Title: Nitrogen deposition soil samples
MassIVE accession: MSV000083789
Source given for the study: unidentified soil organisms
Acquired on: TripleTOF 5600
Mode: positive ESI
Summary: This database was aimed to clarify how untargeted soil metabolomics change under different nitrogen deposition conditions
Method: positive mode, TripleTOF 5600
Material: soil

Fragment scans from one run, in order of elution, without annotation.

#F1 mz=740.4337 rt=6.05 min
415.2119 100
119.0845 45
367.1468 30
432.2376 25
339.1161 19
326.2320 19
454.1629 18
292.2289 16
327.0843 16
291.2024 15
157.0621 13
137.0614 12
501.1806 12
383.1485 10
363.6814 10
135.0794 8
416.2148 7
307.1048 6
253.0871 5
722.2637 5

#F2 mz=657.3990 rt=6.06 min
639.3843 100
393.2496 37
280.1642 33
492.3259 20
492.3040 17
181.0958 16
495.2887 15
153.1015 13
594.3740 8
382.2134 8
427.2335 8
268.2305 5
325.1109 5
252.1679 5
399.2175 4

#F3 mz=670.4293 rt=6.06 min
499.1644 100
119.0863 44
256.2275 24
415.2072 17
135.0785 16
453.1662 14
415.2382 9
653.4102 8
239.1528 7
322.2103 6
311.1761 6
653.3821 6
454.1715 5

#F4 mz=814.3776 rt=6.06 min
383.1487 100
415.2088 81
327.0855 81
119.0859 24
432.2363 14
281.1397 5
135.0803 5

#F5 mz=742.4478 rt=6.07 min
415.2086 100
119.0862 35
416.2150 32
417.2265 27
310.2758 20
278.2376 14
135.0827 12
651.2087 11
327.0876 10
275.2000 10
432.2477 9
399.2358 9
353.1352 8
243.2119 7
432.2294 6
696.3449 6
311.2372 5
310.2313 5
293.2281 5
67.0551 5
95.0845 4

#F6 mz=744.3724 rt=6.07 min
415.2111 100
119.0856 29
432.2377 21
281.1368 9
135.0801 9
416.2121 5

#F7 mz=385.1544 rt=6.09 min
329.0922 100
328.0868 43
301.0987 38
385.1488 30
283.0540 16
179.0651 14
211.0923 13
178.0651 12
193.0746 11
314.0745 9
228.2259 8
313.0565 7
298.0488 7
297.0694 7
286.0792 7
285.0719 7
177.0524 7
191.0682 6
300.1019 5
153.0599 5
271.0463 5
270.0519 5

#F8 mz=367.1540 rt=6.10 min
311.0516 100
367.1494 88
339.1220 39
309.0787 39
283.0616 37
296.0340 32
311.0892 31
281.0416 19
352.0914 17
297.0789 16
253.0512 15
201.0500 14
335.1224 12
337.1099 11
337.0785 11
294.0547 10
351.1143 9
325.0625 9
297.0672 9
212.0473 9
268.0724 9
296.0720 8

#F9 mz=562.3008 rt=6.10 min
323.1273 100
425.1942 27
291.0998 16
545.2582 13
263.1046 11
231.0762 5
293.0860 5

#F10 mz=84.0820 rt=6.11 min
42.0377 100
41.0430 23
43.0577 12
53.0071 4

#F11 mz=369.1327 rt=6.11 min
313.0735 100
191.0318 42
298.0405 21
163.0332 19
298.0571 10
313.1399 10
298.0731 10
173.0598 9
270.0483 9
259.0943 9
135.0515 9
255.0592 7
241.0503 7
189.0174 7
354.0927 7
351.1222 7
351.1487 7
273.0734 7
341.1431 7
147.0443 7
301.0727 6
299.0835 6

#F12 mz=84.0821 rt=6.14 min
42.0370 100
41.0430 19
43.0564 18
41.0308 7

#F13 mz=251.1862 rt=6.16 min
149.0226 100
121.0293 22
91.0565 20
131.0871 15
129.0703 15
205.0709 14
93.0333 13
147.0209 12
66.0455 11
109.1049 10
98.9840 10
77.0426 9
133.0984 8
105.0688 7
84.9615 6
45.0385 4

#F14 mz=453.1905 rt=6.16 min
453.1874 100
397.1338 71
219.1008 58
163.0415 41
339.0870 39
205.1296 28
221.0787 24
135.0865 23
369.1340 19
245.1162 15
435.1875 14
101.0569 13
131.0524 11
180.0748 9
133.0626 7
177.0600 6
390.2025 6
369.1191 6
367.1259 6
80.0493 6
189.0495 4
151.0749 4

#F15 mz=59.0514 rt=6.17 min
43.0206 100
42.0144 15
44.0257 6

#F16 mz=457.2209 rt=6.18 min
383.1471 100
327.0856 62
205.1200 25
233.0803 24
203.1074 22
345.0940 21
151.0750 20
137.0615 19
439.1987 19
439.2152 17
457.2252 15
133.0621 13
149.0596 12
207.1009 12
177.0563 11
297.0655 11
219.0664 10
295.0612 9
151.0386 6
165.0538 6
119.0493 6
191.0322 5

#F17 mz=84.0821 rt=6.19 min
42.0368 100
41.0416 43
43.0575 15
57.9352 5

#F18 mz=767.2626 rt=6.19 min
749.2464 100
395.1761 56
735.1925 19
711.1613 19
395.1454 14
383.1523 9
287.0975 8
341.0753 4
329.1176 4

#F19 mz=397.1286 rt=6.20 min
397.1265 100
279.0280 32
365.1027 30
309.0397 21
341.0637 14
313.0679 13
326.0432 10
281.0422 9
311.0530 7
271.0661 6
251.0316 5
294.0186 5
299.0523 5
298.0511 5
223.0406 4
313.0898 4
285.0765 4
149.0625 4
369.1450 4
179.0739 4
283.0626 3
295.0236 3

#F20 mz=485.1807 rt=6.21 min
411.1133 100
233.0801 68
429.1145 51
177.0526 49
163.0402 47
339.0944 36
467.2105 32
449.1648 26
191.0717 22
73.0662 21
383.1691 19
291.0938 17
161.0618 16
425.1576 15
121.0645 14
425.1722 13
205.0934 11
191.0592 10
137.0571 9
269.1832 8
259.0720 8
429.1490 8

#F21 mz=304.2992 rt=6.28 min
91.0545 100
304.2974 89
212.2357 43
58.0667 10

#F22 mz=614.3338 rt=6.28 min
573.3154 100
527.2993 89
509.3005 13
336.2420 12
597.3834 9
573.2745 9
597.3420 4
591.3367 4

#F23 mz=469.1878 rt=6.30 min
393.1321 100
469.1835 23
217.0850 19
161.0581 14
365.1364 11
375.1270 8
151.0380 7
245.0770 7
423.3233 6
177.0547 5

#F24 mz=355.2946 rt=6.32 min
299.0894 100
284.0627 20
271.0594 19
286.0827 19
123.0425 14
271.0950 14
137.0589 13
327.1603 11
287.0881 10
243.0654 9
256.0743 9
283.0493 8
147.0439 5
181.0601 5
228.0391 5
226.0541 5

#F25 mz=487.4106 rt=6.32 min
487.4129 100
242.1715 48
423.3121 14
394.1265 14
470.1930 12
224.1633 10
187.1491 10
378.1395 9
152.1441 8
341.2513 8
219.0965 8
119.0900 7
453.2042 7
423.2996 7
405.3035 7
405.3262 7
177.0882 7
213.1624 7
135.1216 7
133.0999 7
198.1490 6
451.3213 6

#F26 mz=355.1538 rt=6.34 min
299.0897 100
286.0835 34
284.0704 19
355.1572 17
256.0739 16
123.0431 13
271.0981 13
137.0585 11
271.0596 10
327.1629 9
228.0431 7
283.0575 6
285.0752 6
147.0440 6
243.0648 5
346.1760 5
241.0497 5
241.0833 5
269.0371 5

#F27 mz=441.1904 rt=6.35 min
423.1762 100
367.1161 95
441.1917 94
349.1087 73
153.0192 59
423.3836 50
207.0994 41
307.0978 35
313.0715 31
189.0876 30
255.1010 23
179.0355 22
331.0874 17
229.0764 14
215.1094 13
147.0399 13
355.1184 13
339.1267 13
385.1180 12
151.0387 11
163.0397 10
239.0762 9

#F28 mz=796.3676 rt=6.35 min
425.1951 100
357.1289 42
369.1301 24
407.1900 12
425.1678 9
379.1967 8
339.1168 8

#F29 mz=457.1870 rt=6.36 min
439.1800 100
383.1571 65
205.0858 51
151.0747 44
365.1136 41
397.1615 34
179.0397 32
119.0857 29
163.0855 25
161.0605 20
353.1047 20
439.2119 17
233.0909 16
371.1316 15
160.9884 13
224.0976 12
105.0728 11
401.1474 11
400.1523 11
383.1342 10
95.0836 10
323.0919 10

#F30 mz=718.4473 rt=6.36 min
701.4186 100
326.2542 12
384.3318 12
247.1418 11
673.4188 10
376.1837 9
536.3586 8
461.2700 7
281.2310 7
718.4422 7
683.4100 7
584.3556 6
473.3072 6

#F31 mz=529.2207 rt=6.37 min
529.2253 100
180.0469 13
247.1091 8
164.0701 7
219.1194 6
511.1729 6
179.0623 5
333.1627 5
136.0746 5
344.1619 4
333.1543 4
511.2055 4
244.0727 3
197.0763 3
288.1313 3
152.0444 3
247.1240 2
133.0627 2
232.1053 2
205.0873 2
179.0765 2
149.1299 2

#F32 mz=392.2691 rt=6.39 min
392.2688 100
80.0510 21
150.0252 16
134.0650 12
147.0819 12
87.0438 12
133.0666 10
149.0227 9
105.0716 7
107.0486 3
237.0853 2
183.0945 2

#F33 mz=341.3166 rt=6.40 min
306.2536 100
93.0691 55
261.2151 46
261.2361 46
229.0394 43
95.0868 38
46.0676 34
107.0907 33
196.1532 30
81.0698 29
163.1452 27
187.1464 20
83.0541 20
69.0679 18
123.1199 16
105.0761 15
95.0574 14
41.0444 14
91.0499 7

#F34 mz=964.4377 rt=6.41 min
964.4323 100
155.0700 21
241.1055 14
327.1350 7
413.1772 7
499.2197 6
327.1476 5
517.2340 5
345.1640 5
843.3367 4
259.1214 4
69.0340 4
947.4064 4
431.1877 3
173.0825 2
671.2634 2
585.2606 1
477.1882 1
671.2982 1
585.2716 1
757.2986 1

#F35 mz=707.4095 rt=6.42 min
679.4208 100
395.1765 76
177.0555 26
353.1366 24

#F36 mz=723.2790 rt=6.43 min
723.2794 100
491.1731 40
503.1634 26
667.2176 25
667.1597 23
351.1328 22
221.1183 20
383.1525 19
329.1041 17
691.2104 17
649.2158 16
327.0928 16
667.2023 15
367.1534 15
382.1330 13
353.1419 12
430.3476 12
313.0714 11
427.1549 11
705.2555 10
365.0992 10
353.1021 10

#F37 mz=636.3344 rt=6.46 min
485.2146 100
383.1534 87
351.1195 19
249.1599 16
119.0834 9
383.1856 8
161.0601 5

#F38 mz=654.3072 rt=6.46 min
654.3006 100
163.0747 25
325.1445 20
107.0490 7
637.2927 7
145.0656 7
207.1070 5
318.2401 4
307.1343 4
121.0661 3
451.1951 3
251.1067 3
189.0892 3
413.1571 2
177.0899 2
155.1120 2
337.1130 2
129.0712 2
169.0639 1
637.2745 1
131.0824 1
469.1893 1

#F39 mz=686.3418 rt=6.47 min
521.3504 100
640.3332 93
668.4224 44
408.2686 21
668.4577 20
195.1131 18
640.4105 17
408.2609 17
668.4699 13
308.1872 12
295.1897 12
668.3902 11
374.1964 10
278.2367 9
196.1150 8
199.1856 7
422.2850 7
147.0656 6
309.1923 6

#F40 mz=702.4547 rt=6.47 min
667.4103 100
520.3482 28
308.1959 23
421.2802 22
294.1801 19
407.2578 19
195.1093 19
316.2252 10
167.1149 8
667.4916 6
685.4240 5
639.4154 5

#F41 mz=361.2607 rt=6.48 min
95.0884 100
326.2384 65
93.0709 58
109.1040 50
325.2455 44
81.0680 33
161.1315 31
91.0530 23
122.1023 13

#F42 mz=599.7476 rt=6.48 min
83.0493 100
227.0913 48
425.1091 42
327.1498 35
499.6696 31
101.0590 26
529.1939 24
349.1281 22
336.0916 21
426.1201 17
55.0573 16
287.1068 16
365.0936 16
97.0279 14
249.0547 13
127.0415 13
500.1495 13
399.1046 12
283.0455 12
499.1644 12
194.9924 11
499.6527 9

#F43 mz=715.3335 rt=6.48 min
155.0676 100
69.0354 76
707.4264 63
259.1175 53
241.1037 44
345.1579 44
327.1367 39
603.2640 35
437.1978 30
87.0471 18
318.2454 17
294.2370 16
242.1212 15
173.0789 12
413.1724 10
191.0824 7

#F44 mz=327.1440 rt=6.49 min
98.9836 100
83.0495 34
55.0581 25
152.0581 17
62.9668 11
174.9966 7
87.0467 6

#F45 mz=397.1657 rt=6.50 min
341.0984 100
137.0588 92
205.0487 33
107.0493 20
77.0390 5
197.0644 5
151.0356 5
311.0910 4

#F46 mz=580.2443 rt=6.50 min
83.0506 100
227.0920 77
545.2965 57
327.1439 39
245.1044 27
209.0812 26
328.1394 20
101.0599 18
489.2080 16
55.0562 13
146.0650 12
177.0584 12
228.0970 12
97.0275 11
135.0445 11
121.0642 11
81.0369 9
246.1022 8
297.0750 7
161.0611 6
553.2172 6
471.1935 6

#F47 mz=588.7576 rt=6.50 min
227.0911 100
83.0503 72
327.1422 62
245.1024 56
101.0580 15
489.1950 14
209.0820 12
97.0275 12
309.1443 11
55.0565 10
453.1743 10
277.2112 7
489.2174 7
571.1774 5
471.1965 5
371.1272 4
84.0538 4

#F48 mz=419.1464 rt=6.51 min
419.1482 100
202.1213 25
361.0713 19
402.2114 10
201.1145 7
147.0825 3

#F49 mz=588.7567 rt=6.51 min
83.0498 100
227.0915 90
245.1047 71
327.1443 64
246.1111 35
209.0808 32
101.0572 23
489.1926 16
55.0567 15
309.1360 13
109.0288 10
145.0519 9

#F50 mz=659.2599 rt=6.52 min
659.2628 100
93.0690 9

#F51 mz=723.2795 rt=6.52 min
667.2225 100
723.2755 51
611.1412 25
367.1267 18
611.1656 18
339.1206 15
315.0814 15
313.0624 13
365.1079 10
705.2454 10
705.2876 10
381.1376 9
353.1285 9
325.0778 9
299.0663 8
313.0826 6
285.0705 6
515.1723 5

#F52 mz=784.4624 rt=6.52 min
455.2047 100
330.1696 18
221.1222 17
767.2433 9
399.1413 8
735.2082 6
735.2618 6
387.1440 6
279.2353 5
163.0746 5
217.1191 5
767.2981 4

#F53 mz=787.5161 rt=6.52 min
316.2829 100
400.1465 40
492.2282 40
455.2071 32
298.2743 19
455.2303 17
770.3000 17
221.1156 9
203.1023 9
296.2493 7
281.2475 7
280.2512 7

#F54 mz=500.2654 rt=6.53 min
455.2100 100
221.1164 70
431.1107 42
399.1592 26
465.3332 18
247.0975 18
175.1077 15
80.0479 11
171.0799 11
163.0441 11
278.1130 10
119.0872 9

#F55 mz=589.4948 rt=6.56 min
294.2462 100
279.1603 99
277.2217 38
149.0628 31
163.0666 23
251.1678 23
293.2314 13
241.1936 11
109.1014 9
311.2345 9
131.0831 8
278.2495 8
259.2082 8
170.1177 6
163.1459 6

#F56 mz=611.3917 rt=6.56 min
316.2220 100
611.3892 45
498.3123 42
355.0699 22
300.1639 19
593.3748 18
286.1572 17
302.3078 15
512.3260 13
333.1979 11
326.2552 10
453.2734 9
399.2526 9
159.0983 8
356.0609 8
318.2468 8
221.0797 6
399.2286 6
385.2231 6
327.9668 5

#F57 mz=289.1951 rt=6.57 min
156.1380 100
100.0766 82
57.0716 76
72.0497 43
44.0187 5

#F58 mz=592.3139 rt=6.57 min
209.0792 100
163.0743 86
455.1990 85
293.1366 78
353.1330 67
131.0500 61
321.1125 53
179.0669 53
161.0595 50
177.0605 45
191.0681 41
199.0767 39
477.1944 35
473.2363 26
85.0672 26
278.2577 20
103.0542 18
423.1879 16
296.2565 14
279.2564 13
137.1008 9
296.2407 7

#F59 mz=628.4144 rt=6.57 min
611.3845 100
316.2234 54
318.2342 45
498.3021 40
399.2408 23
302.2988 22
335.1275 21
286.1524 15
187.0826 14
161.0599 13
159.0906 13
272.1749 8
199.1784 7
566.3589 6
334.2339 5
298.2668 4
261.2212 4

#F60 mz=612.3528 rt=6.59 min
316.2199 100
163.0756 88
317.2332 77
612.3492 54
318.2408 50
355.0755 49
552.1121 41
319.2401 39
318.2545 39
107.0490 38
302.3043 38
267.0001 35
181.0831 35
357.0617 33
223.1292 32
268.9963 32
317.2200 31
181.0929 26
193.0818 24
327.1566 16
223.0727 13
145.0624 10
